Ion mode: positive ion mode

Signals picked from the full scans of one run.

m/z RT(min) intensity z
452.241 11.55 3.2e1 -
412.207 11.55 2.0e1 -
130.964 11.55 1.6e1 -
309.211 11.55 9.9e0 -
507.268 11.56 3.3e1 -
561.186 11.56 2.2e1 -
240.099 11.56 1.0e1 -
542.312 11.57 3.7e1 -
110.018 11.57 3.5e1 -
532.347 11.58 2.2e1 1
145.958 11.58 1.6e1 -
101.071 11.59 1.2e1 -
141.961 11.59 2.7e1 -
169.982 11.59 1.3e1 -
561.277 11.59 1.0e1 -
538.307 11.60 3.7e1 -
635.192 11.60 1.6e1 -
336.264 11.61 1.4e1 -
497.311 11.63 1.6e1 -
571.236 11.63 1.2e1 -
223.986 11.63 1.1e1 -
632.202 11.63 1.0e1 -
261.219 11.64 3.5e1 -
633.184 11.64 1.9e1 -
140.992 11.64 1.5e1 -
142.989 11.64 1.1e1 -
128.951 11.65 2.5e1 -
635.205 11.65 2.0e1 -
279.235 11.66 2.6e1 -
182.985 11.66 1.6e1 -
601.275 11.66 1.1e1 -
115.962 11.68 2.9e1 -
130.970 11.69 2.1e1 -
478.291 11.69 9.1e0 -
186.954 11.70 2.2e1 -
111.986 11.70 1.0e1 -
332.335 11.70 1.3e1 -
598.294 11.71 1.5e1 -
182.973 11.73 2.2e1 -
580.285 11.74 1.1e1 -
113.965 11.75 4.3e1 -
141.984 11.75 2.2e1 -
619.285 11.75 2.0e1 -
280.233 11.76 1.8e1 -
165.987 11.76 1.1e1 -
169.982 11.76 9.1e0 -
337.273 11.77 4.9e1 1
111.519 11.77 2.8e1 -
115.967 11.77 2.2e1 -
112.516 11.77 1.8e1 -
154.987 11.77 1.7e1 -
522.283 11.80 5.2e1 -
128.955 11.80 2.3e1 -
158.000 11.81 9.1e0 -
130.971 11.82 1.8e1 -
522.274 11.83 5.0e1 1
159.966 11.86 1.0e1 -
115.968 11.87 2.2e1 -
101.506 11.88 9.1e0 -
101.071 11.89 1.5e1 -
336.262 11.89 1.2e1 -
496.342 11.90 4.4e1 -
182.972 11.90 2.5e1 -
165.986 11.90 1.3e1 -
523.270 11.90 1.2e1 -
158.961 11.91 5.2e1 -
241.885 11.92 1.5e1 -
141.961 11.92 5.1e1 -
243.887 11.92 1.2e1 -
115.964 11.93 2.8e1 -
489.261 11.94 4.2e1 -
507.271 11.94 2.0e1 -
253.043 11.96 9.1e0 -
137.965 11.97 9.6e0 -
335.262 11.97 5.2e1 -
143.959 11.97 3.9e1 -
471.253 11.97 2.3e1 -
130.968 11.99 1.8e1 -
139.992 12.02 4.0e1 -
110.017 12.02 2.9e1 -
433.237 12.02 1.8e1 -
159.962 12.03 8.6e0 -
117.958 12.03 9.0e0 -
184.986 12.04 3.0e1 -
115.966 12.04 2.2e1 -
379.307 12.04 9.1e0 -
313.237 12.05 3.0e1 -
145.953 12.05 1.3e1 -
140.952 12.05 8.2e0 -
445.306 12.08 2.1e1 -
156.991 12.08 1.7e1 -
125.967 12.08 9.1e0 -
182.969 12.08 2.2e1 -
223.988 12.08 1.1e1 -
100.011 12.10 1.4e1 -
158.963 12.11 4.2e1 -
184.987 12.11 3.2e1 -
143.960 12.11 3.0e1 -
112.960 12.11 9.1e0 -
113.962 12.12 3.8e1 -
